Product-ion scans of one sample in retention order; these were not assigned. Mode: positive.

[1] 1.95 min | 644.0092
peak_mz	norm. int.
283.1090	12
397.1841	5
546.8005	5
602.0835	7
644.0130	100

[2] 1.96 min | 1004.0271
peak_mz	norm. int.
83.9128	6
213.8826	10
299.0595	10
332.7872	8
412.7589	9
450.0855	11
508.6632	5
558.8918	5
570.0587	8
622.0261	4
678.0125	6
690.0255	9
790.9281	4
943.8303	12
943.9138	6
943.9850	100
944.8674	6
944.9265	8
944.9891	27
945.0626	6
946.0125	4

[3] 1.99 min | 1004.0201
peak_mz	norm. int.
223.8890	20
295.1862	10
318.0887	19
378.9589	12
439.0288	11
467.0650	7
486.0194	14
544.2345	8
600.8843	20
607.6639	20
657.9026	9
666.0040	7
706.1921	8
747.0141	8
844.6899	7
906.2622	7
922.9966	13
943.7902	12
943.9943	100
944.8608	5
945.0087	7

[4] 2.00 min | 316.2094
peak_mz	norm. int.
173.1318	11
176.0850	8
199.1046	12
216.1262	18
227.1185	13
316.2100	100

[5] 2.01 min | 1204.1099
peak_mz	norm. int.
140.0728	12
283.1061	80
284.1049	6
285.1197	10
314.0862	12
415.3946	4
540.9178	4
543.1607	7
646.0095	8
684.1507	8
775.8713	5
789.9952	5
821.0593	6
832.5198	8
853.1384	6
907.0811	6
910.7742	5
922.9894	4
943.9084	12
943.9965	100
944.4290	3
944.8605	4
944.9606	23
944.9952	27
947.0086	4
966.9893	6

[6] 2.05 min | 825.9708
peak_mz	norm. int.
245.8759	13
337.8937	22
355.9293	13
356.8784	9
405.9204	10
427.9146	9
429.2245	12
453.9395	8
467.9236	11
469.9160	7
471.9054	9
501.0800	5
538.8430	16
563.8881	15
581.9307	18
584.9185	9
600.0311	11
635.9807	11
693.9445	13
695.9589	17
815.8763	9
822.0355	6
825.9683	100

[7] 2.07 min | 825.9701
peak_mz	norm. int.
209.0743	14
236.9554	6
237.0139	4
246.8781	10
267.9105	5
304.8146	7
309.9092	8
315.9579	9
337.8973	12
345.9510	12
346.9458	10
350.8716	8
355.9014	6
376.9380	10
429.1299	9
468.9343	10
469.9128	18
500.9384	9
563.9429	8
573.0192	7
581.9006	4
581.9343	7
654.8722	8
659.6670	4
676.0202	6
693.9575	6
719.2668	10
722.8156	5
735.3167	5
767.0970	7
822.0399	8
825.9699	100

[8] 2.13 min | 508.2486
peak_mz	norm. int.
199.0986	14
227.0859	19
227.1178	43
336.8205	5
340.2024	10
378.8990	11
391.2112	20
392.2086	12
419.1749	10
419.2299	13
420.2199	10
481.4458	6
508.2541	100

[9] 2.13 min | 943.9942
peak_mz	norm. int.
125.0315	11
380.2625	7
388.4245	3
432.4822	5
545.9803	7
551.0729	3
564.6996	9
566.9562	4
622.0184	2
642.0471	4
791.0005	4
850.6141	5
902.0113	2
906.3885	2
941.0008	5
943.9906	100

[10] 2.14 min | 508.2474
peak_mz	norm. int.
227.1163	26
228.0903	14
285.0589	9
345.1630	8
356.1942	17
390.3947	6
391.2067	9
404.1796	11
469.1310	11
508.2530	100

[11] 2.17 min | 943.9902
peak_mz	norm. int.
367.0036	8
377.1865	5
454.9025	5
498.8608	7
504.8456	4
510.1999	3
510.8744	2
525.8295	4
550.7072	4
584.0331	4
604.1287	4
765.1062	6
790.0316	3
902.0438	3
921.9618	5
943.9858	100

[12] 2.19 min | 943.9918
peak_mz	norm. int.
260.8251	7
293.1609	5
401.1414	5
454.9487	6
588.7333	3
601.9999	4
774.6309	3
824.3137	3
892.2342	4
943.9844	100

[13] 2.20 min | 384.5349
peak_mz	norm. int.
110.0501	14
110.0718	42
111.0685	26
134.0480	15
155.0822	14
156.1026	21
168.0661	20
173.1255	15
181.0922	19
183.1494	27
199.1131	18
199.1515	22
200.0747	14
203.0973	31
207.1321	30
211.1385	35
213.1122	17
217.1183	100
221.1031	45
229.1496	15
231.0877	18
244.1599	36
249.0985	41
259.0652	17
266.1213	74
285.0524	19
286.1703	33
297.1683	55
314.1660	35
315.1445	35
328.1408	30
339.2968	16
345.1698	19
363.1620	21
367.2427	14
380.1875	20

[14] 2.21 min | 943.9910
peak_mz	norm. int.
337.2515	8
374.9315	10
432.8089	6
480.4699	11
528.2221	10
585.1592	5
632.4875	8
677.9788	3
685.6099	6
773.9396	7
922.0057	6
938.4116	6
943.9990	100

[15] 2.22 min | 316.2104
peak_mz	norm. int.
102.0905	100
123.1119	80
184.1704	90
243.0777	38

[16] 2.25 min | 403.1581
peak_mz	norm. int.
129.1053	8
183.1499	20
247.0656	19
289.0847	22
332.0377	11
341.2171	16
342.1103	13
349.8631	17
372.6917	17
401.2321	9
403.1539	100

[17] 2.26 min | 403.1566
peak_mz	norm. int.
87.0970	8
183.1454	8
189.9264	7
210.8322	10
334.9846	5
341.7114	3
403.1543	100

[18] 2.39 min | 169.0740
peak_mz	norm. int.
109.0243	100
109.0436	26

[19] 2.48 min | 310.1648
peak_mz	norm. int.
104.0535	86
127.1512	18
129.1022	21
147.1087	18
173.1117	5
177.1357	21
201.0984	14
217.1315	38
226.1450	13
244.1647	100
245.1337	11
247.2032	6
282.1430	22
290.0793	10
310.1615	17

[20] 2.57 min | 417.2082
peak_mz	norm. int.
98.0922	28
103.0532	7
155.0848	23
155.1227	6
159.0704	20
175.0188	24
206.9412	18
207.1025	30
217.1138	18
233.1306	22
255.0716	44
263.1281	39
266.1177	12
274.1487	11
302.1475	100
303.1526	37
313.1880	35
320.1504	26
323.1346	9
350.8890	20
361.9878	19
374.2470	12
379.2448	14
412.9810	9
415.2609	16

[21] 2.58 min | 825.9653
peak_mz	norm. int.
233.1262	18
236.9606	13
245.8978	15
247.0011	12
269.8730	15
272.1384	21
276.9369	25
324.8520	13
333.9235	19
337.9133	9
339.9025	9
355.8832	19
357.9144	14
416.1200	13
419.0972	14
429.8868	15
446.0975	19
457.9494	5
459.0833	12
467.9271	13
469.9211	15
482.7978	15
524.9995	14
577.9692	19
579.9338	14
580.9465	19
582.9161	17
640.2267	10
687.0218	6
689.2232	14
693.9715	11
694.9464	10
711.9646	17
782.2297	9
822.9996	11
825.9639	100

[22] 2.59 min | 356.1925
peak_mz	norm. int.
173.0623	7
221.7971	3
268.1692	6
271.1419	9
283.0222	4
295.1329	6
314.0987	10
314.1292	8
316.0636	10
331.1039	8
334.3998	4
356.1910	100

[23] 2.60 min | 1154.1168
peak_mz	norm. int.
235.0940	8
236.0994	10
238.0865	8
277.0397	12
351.2434	4
441.3535	10
586.9575	12
643.2744	7
713.3295	7
802.1864	13
909.0504	8
923.0190	7
943.8356	8
943.8959	7
943.9959	100
944.7090	5
944.9136	6
944.9999	49
959.6534	7
1051.0660	5
1051.7472	4

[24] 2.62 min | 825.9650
peak_mz	norm. int.
188.0327	15
234.9644	11
245.8956	6
249.0190	28
266.8924	17
287.9854	11
306.7917	14
328.1711	6
333.9445	9
337.8794	9
339.2196	16
355.9037	6
369.9620	15
379.1394	20
384.9271	7
393.2658	11
404.9543	9
426.1870	10
448.8967	14
469.9222	29
470.9612	4
478.2440	8
510.9561	9
551.0496	7
557.9257	13
560.9307	6
573.9031	8
597.3046	15
616.1406	8
663.1594	15
687.3079	10
693.9457	22
693.9813	12
707.2642	8
720.3557	14
825.9676	100

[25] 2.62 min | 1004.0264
peak_mz	norm. int.
222.8843	7
233.1289	15
310.8557	14
352.9687	13
368.9123	8
443.2539	9
481.4684	12
514.7645	15
568.2909	5
580.9816	7
584.1115	12
612.0551	16
633.5073	17
674.9188	5
701.1361	18
711.7045	9
783.4018	4
810.9189	10
906.2034	7
922.9802	12
928.4409	5
943.9963	100
944.8175	7
944.9598	8
944.9969	21

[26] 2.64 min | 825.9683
peak_mz	norm. int.
245.8850	17
249.0015	10
255.0128	9
262.8919	12
265.8958	5
336.9100	11
337.8941	14
339.8906	13
353.2028	12
355.9012	11
357.9172	12
368.1794	17
383.1625	8
407.9079	10
469.9432	13
492.9085	11
515.1879	9
538.9803	7
554.0251	7
563.9639	9
579.9203	4
581.8135	14
630.3599	11
693.9721	7
694.9286	7
699.3630	7
713.8726	6
728.2785	11
782.3941	9
791.0475	11
825.9736	100

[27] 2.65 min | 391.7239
peak_mz	norm. int.
147.0759	44
167.0144	19
183.1073	16
200.1383	100
227.0008	21
227.7936	8
228.1399	69
229.1382	15
231.0913	17
235.0909	15
247.0841	19
248.1239	28
261.1205	20
279.1594	13
280.2183	21
308.1304	11
308.2071	9
309.1952	25
331.2295	16
334.1544	6
335.0976	15
365.1908	18
370.2126	19
385.1074	11

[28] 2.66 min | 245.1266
peak_mz	norm. int.
77.0397	14
114.0178	11
148.0815	12
172.1150	10
187.0399	7
189.1232	5
217.1425	13
218.1284	6
245.1241	100

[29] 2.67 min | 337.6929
peak_mz	norm. int.
95.0528	22
110.0717	26
130.0540	19
167.0944	24
171.0614	22
185.1601	76
203.0818	18
205.1199	10
211.8690	6
213.1580	100
213.8442	8
214.1522	10
221.0484	17
244.1716	18
247.0974	20
271.0746	26
278.1142	14
279.1177	26
314.1369	14
331.2184	15
334.1701	26

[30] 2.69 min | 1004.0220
peak_mz	norm. int.
159.9581	12
182.0533	14
228.9095	9
310.9615	5
313.9531	13
382.8618	7
516.3937	17
573.2375	10
582.8857	10
591.0911	8
595.3170	5
654.0247	12
666.7547	9
676.9413	12
687.3373	5
733.9093	12
787.9783	6
845.1848	12
878.4172	10
898.4545	5
898.8087	6
900.4376	6
902.2842	7
902.8925	7
925.3818	6
943.7379	6
943.9971	100
944.9060	9
945.0126	14
945.9895	8

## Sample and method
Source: Staphylococcus aureus
Acquired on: maXis
Run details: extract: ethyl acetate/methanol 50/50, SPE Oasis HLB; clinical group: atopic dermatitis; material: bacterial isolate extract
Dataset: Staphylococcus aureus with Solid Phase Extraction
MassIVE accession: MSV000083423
